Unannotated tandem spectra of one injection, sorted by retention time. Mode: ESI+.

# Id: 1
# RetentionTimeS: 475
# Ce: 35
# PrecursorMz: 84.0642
Mass Relative
84.045 1000
84.056 962
84.064 342
84.081 864

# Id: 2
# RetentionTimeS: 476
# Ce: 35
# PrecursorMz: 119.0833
Mass Relative
58.066 156
59.063 57
59.069 230
59.074 226
60.071 94
60.077 385
119.084 1000

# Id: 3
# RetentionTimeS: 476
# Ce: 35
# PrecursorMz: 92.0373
Mass Relative
52.019 1000
65.027 281
66.022 86
92.037 161

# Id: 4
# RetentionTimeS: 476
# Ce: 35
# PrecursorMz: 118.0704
Mass Relative
58.066 672
59.074 1000

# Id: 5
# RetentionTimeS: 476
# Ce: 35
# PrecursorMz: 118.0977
Mass Relative
58.066 806
59.074 1000

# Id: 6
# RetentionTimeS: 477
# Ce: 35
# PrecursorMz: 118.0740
Mass Relative
58.066 771
59.074 1000

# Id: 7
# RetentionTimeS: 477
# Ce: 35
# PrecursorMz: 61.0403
Mass Relative
61.011 13
61.040 1000
61.062 10
61.068 7

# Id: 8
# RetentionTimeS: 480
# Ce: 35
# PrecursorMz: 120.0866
Mass Relative
58.066 71
59.069 15
59.074 103
60.066 5
60.073 8
60.077 23
61.074 10
61.080 14
120.090 1000

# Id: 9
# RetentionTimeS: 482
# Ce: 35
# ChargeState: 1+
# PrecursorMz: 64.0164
Mass Relative
64.019 1000

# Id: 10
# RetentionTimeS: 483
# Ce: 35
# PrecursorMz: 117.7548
Mass Relative
58.066 765
59.074 1000

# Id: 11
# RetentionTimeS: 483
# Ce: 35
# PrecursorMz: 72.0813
Mass Relative
53.039 9
55.055 147
55.914 5
57.058 70
72.081 1000

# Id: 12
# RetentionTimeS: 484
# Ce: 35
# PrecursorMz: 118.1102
Mass Relative
58.066 702
59.074 1000

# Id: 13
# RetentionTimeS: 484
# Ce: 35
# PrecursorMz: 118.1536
Mass Relative
58.066 778
59.074 1000

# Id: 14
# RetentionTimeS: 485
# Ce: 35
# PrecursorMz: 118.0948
Mass Relative
58.066 757
59.074 1000

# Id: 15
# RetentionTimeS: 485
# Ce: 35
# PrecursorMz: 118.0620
Mass Relative
58.066 693
59.074 1000

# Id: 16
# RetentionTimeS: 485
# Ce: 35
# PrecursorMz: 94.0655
Mass Relative
62.025 17
71.030 602
80.035 161
83.038 24
94.066 1000

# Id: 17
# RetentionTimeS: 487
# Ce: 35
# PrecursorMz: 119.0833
Mass Relative
58.066 142
59.063 61
59.069 218
59.074 213
60.071 89
60.077 392
119.084 1000

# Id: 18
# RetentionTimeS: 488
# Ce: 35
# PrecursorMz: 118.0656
Mass Relative
58.066 772
59.074 1000

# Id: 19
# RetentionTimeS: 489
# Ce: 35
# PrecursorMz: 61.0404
Mass Relative
61.011 15
61.040 1000
61.061 16
61.068 15

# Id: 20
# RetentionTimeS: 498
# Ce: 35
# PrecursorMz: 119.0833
Mass Relative
58.066 168
59.063 44
59.069 263
59.074 200
60.071 87
60.077 349
119.084 1000

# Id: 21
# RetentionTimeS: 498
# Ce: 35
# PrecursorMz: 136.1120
Mass Relative
121.089 16
136.112 1000

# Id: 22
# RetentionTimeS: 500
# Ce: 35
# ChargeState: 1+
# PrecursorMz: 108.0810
Mass Relative
65.670 11
67.055 12
108.081 1000

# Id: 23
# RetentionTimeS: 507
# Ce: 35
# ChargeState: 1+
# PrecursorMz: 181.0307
Mass Relative
56.966 42
62.053 24
62.982 85
93.070 29
116.972 34
134.999 798
153.009 1000
158.015 298
168.973 28
176.025 597
181.031 60

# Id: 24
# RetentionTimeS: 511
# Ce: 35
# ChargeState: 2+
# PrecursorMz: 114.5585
Mass Relative
55.055 57
58.953 58
59.061 48
69.071 123
70.066 92
72.081 1000
78.368 49
79.055 60
83.185 49
85.077 65
86.060 77
86.391 57
91.446 45
96.081 109
97.084 59
98.097 177
124.371 51
229.152 46

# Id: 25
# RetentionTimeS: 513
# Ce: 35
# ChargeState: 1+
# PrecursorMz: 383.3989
Mass Relative
61.955 236
68.084 251
83.086 275
92.908 244
193.134 1000
247.767 246
254.080 248
313.174 367
320.148 259

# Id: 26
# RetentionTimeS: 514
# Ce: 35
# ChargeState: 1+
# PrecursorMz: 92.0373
Mass Relative
52.019 1000
63.073 64
65.027 184
74.060 86
92.037 137

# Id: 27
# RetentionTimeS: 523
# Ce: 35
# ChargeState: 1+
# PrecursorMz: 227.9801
Mass Relative
81.070 37
83.086 34
95.049 26
95.086 79
104.901 121
109.101 47
141.000 111
141.048 36
145.927 31
163.938 406
170.027 76
175.148 45
181.948 1000
186.954 127
193.159 22
204.964 323
227.980 79

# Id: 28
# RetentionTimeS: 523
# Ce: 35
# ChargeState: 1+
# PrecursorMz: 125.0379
Mass Relative
56.050 23
70.943 21
84.012 65
84.081 42
97.017 25
97.076 55
100.025 107
101.025 23
102.022 1000
108.081 39
118.035 78
120.033 663
125.038 149

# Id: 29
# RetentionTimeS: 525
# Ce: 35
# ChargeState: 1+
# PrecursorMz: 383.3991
Mass Relative
53.899 101
57.076 85
70.066 115
88.062 100
111.051 97
123.981 107
154.064 90
161.079 111
193.134 373
215.076 1000
313.174 108

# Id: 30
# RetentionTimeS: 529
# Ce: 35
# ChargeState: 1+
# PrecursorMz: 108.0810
Mass Relative
71.951 13
73.003 15
79.065 12
83.039 13
108.081 1000

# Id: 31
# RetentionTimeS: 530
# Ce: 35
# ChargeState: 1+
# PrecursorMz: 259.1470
Mass Relative
64.047 76
84.045 99
156.975 358
171.062 150
174.985 530
179.991 455
194.990 661
198.001 302
203.006 122
213.001 931
217.159 207
220.051 300
230.903 100
231.174 126
232.291 75
236.017 1000
249.939 76
254.027 802

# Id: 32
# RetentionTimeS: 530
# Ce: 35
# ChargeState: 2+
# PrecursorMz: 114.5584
Mass Relative
55.055 96
58.066 50
59.061 80
69.070 146
70.066 164
71.069 55
71.086 47
72.081 1000
72.488 45
79.055 81
85.076 68
86.060 53
96.081 141
97.084 50
98.097 187
110.862 48
112.953 44
226.771 47

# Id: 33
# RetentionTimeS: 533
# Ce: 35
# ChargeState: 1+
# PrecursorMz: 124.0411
Mass Relative
62.015 20
63.007 48
64.010 64
64.015 52
65.018 79
78.026 25
80.050 23
82.929 21
83.015 73
83.061 30
100.025 182
101.025 1000
118.035 112
119.036 696
124.039 429

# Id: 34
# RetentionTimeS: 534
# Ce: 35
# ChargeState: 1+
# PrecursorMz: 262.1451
Mass Relative
58.066 108
59.074 51
60.081 26
101.041 39
114.888 21
191.201 22
196.997 25
197.998 69
215.007 42
216.008 132
221.014 23
234.018 25
238.023 27
239.024 130
244.135 1000
262.145 370

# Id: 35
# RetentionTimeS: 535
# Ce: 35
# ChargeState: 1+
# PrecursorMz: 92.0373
Mass Relative
52.019 1000
65.027 258
74.061 87
92.037 160

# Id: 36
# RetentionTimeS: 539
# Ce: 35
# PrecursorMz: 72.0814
Mass Relative
53.039 12
55.055 506
56.050 21
57.058 156
72.081 1000

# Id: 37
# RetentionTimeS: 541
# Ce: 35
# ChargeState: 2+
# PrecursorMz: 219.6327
Mass Relative
84.045 51
115.024 43
119.019 47
156.102 72
161.096 1000
164.107 53
172.996 52
174.113 78
175.112 40
178.986 40
184.097 50
196.997 298
202.108 47
203.107 102
215.007 394
233.017 66
238.022 149
261.039 39

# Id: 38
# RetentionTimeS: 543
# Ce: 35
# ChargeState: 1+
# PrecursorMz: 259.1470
Mass Relative
57.071 96
116.045 83
133.101 135
156.975 320
174.985 442
179.990 417
182.990 84
194.991 528
198.001 299
203.107 92
212.892 161
213.001 724
217.158 228
218.007 96
230.903 201
231.012 97
236.017 1000
254.027 774

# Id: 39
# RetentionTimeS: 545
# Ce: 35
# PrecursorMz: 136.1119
Mass Relative
121.089 18
136.112 1000

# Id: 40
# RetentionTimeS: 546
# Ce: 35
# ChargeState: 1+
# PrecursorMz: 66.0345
Mass Relative
57.370 31
61.682 32
63.306 31
66.035 1000

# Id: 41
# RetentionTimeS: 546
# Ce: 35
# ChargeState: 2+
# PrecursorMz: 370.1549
Mass Relative
55.874 324
64.122 362
135.989 324
146.555 356
150.055 477
187.536 346
201.586 313
238.605 716
245.613 727
246.097 1000
249.122 472
300.715 410
336.130 429
343.138 481
352.144 468
361.151 418
370.155 491
504.024 384

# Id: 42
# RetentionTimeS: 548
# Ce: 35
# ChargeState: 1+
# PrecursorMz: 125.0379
Mass Relative
84.012 76
84.081 27
97.076 29
100.025 115
102.022 1000
118.035 90
120.033 779
125.038 157

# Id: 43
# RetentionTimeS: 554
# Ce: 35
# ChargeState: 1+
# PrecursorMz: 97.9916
Mass Relative
56.966 1000
74.976 31
81.045 23

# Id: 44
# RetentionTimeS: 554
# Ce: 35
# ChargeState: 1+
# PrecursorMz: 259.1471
Mass Relative
84.045 515
85.048 351
156.975 357
174.985 493
179.990 421
194.990 713
198.001 393
203.107 161
212.891 316
212.976 241
213.001 660
217.159 470
218.007 168
230.902 452
232.215 152
236.016 1000
242.085 148
254.027 938

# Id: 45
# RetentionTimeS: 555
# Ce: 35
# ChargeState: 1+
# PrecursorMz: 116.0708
Mass Relative
70.066 1000
116.071 349

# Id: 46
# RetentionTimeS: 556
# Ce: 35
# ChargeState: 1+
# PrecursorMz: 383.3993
Mass Relative
152.047 268
165.883 287
193.134 1000
304.032 331
313.176 543

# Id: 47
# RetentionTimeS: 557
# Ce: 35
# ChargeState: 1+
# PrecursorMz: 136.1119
Mass Relative
121.089 16
136.112 1000

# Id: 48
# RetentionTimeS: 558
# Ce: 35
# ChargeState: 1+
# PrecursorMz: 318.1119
Mass Relative
59.956 75
86.097 185
159.008 76
168.179 94
185.128 81
201.123 92
214.857 757
219.017 89
248.043 362
254.033 211
270.064 169
272.044 115
272.080 202
288.075 133
290.090 570
295.095 831
313.106 1000
318.111 181

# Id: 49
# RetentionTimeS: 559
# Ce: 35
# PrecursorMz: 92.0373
Mass Relative
52.019 1000
63.003 66
65.027 179
92.037 133

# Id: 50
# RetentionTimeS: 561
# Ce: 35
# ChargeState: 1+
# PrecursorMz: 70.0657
Mass Relative
68.050 12
70.066 1000

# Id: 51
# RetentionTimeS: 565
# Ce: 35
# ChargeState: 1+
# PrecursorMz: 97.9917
Mass Relative
56.966 1000
74.976 28
81.045 23

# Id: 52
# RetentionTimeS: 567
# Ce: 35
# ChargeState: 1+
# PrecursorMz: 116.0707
Mass Relative
70.066 1000
116.071 353

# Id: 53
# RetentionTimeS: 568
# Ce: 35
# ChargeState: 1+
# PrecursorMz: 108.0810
Mass Relative
54.054 11
63.988 14
79.060 11
108.081 1000

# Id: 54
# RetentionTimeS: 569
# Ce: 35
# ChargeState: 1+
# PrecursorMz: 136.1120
Mass Relative
121.089 19
136.112 1000

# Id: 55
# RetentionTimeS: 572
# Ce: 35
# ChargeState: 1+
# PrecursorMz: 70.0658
Mass Relative
68.050 15
70.066 1000

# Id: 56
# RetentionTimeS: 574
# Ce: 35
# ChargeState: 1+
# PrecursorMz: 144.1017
Mass Relative
58.066 13
144.102 1000

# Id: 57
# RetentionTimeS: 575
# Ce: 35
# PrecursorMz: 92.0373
Mass Relative
52.019 1000
63.059 61
65.027 202
92.037 179

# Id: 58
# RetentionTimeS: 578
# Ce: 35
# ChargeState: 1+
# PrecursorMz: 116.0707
Mass Relative
70.066 1000
116.071 353

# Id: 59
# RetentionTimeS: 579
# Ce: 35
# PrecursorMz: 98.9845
Mass Relative
56.965 5
58.066 6
82.066 5
98.985 1000

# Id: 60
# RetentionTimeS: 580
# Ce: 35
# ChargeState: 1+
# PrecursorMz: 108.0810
Mass Relative
56.983 12
78.990 16
79.004 11
93.030 13
108.081 1000

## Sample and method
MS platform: Q Exactive
Latitude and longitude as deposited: 48.15 N, 123.01 W
Dose: 90 nM
Time: 96 hours
Setting: Puget Sound seawater, 8 m depth, summer
Material: marine particulate matter on filter
Method: HILIC positive mode DDA
Treatment: 13C7,15N-labelled homarine
Dataset: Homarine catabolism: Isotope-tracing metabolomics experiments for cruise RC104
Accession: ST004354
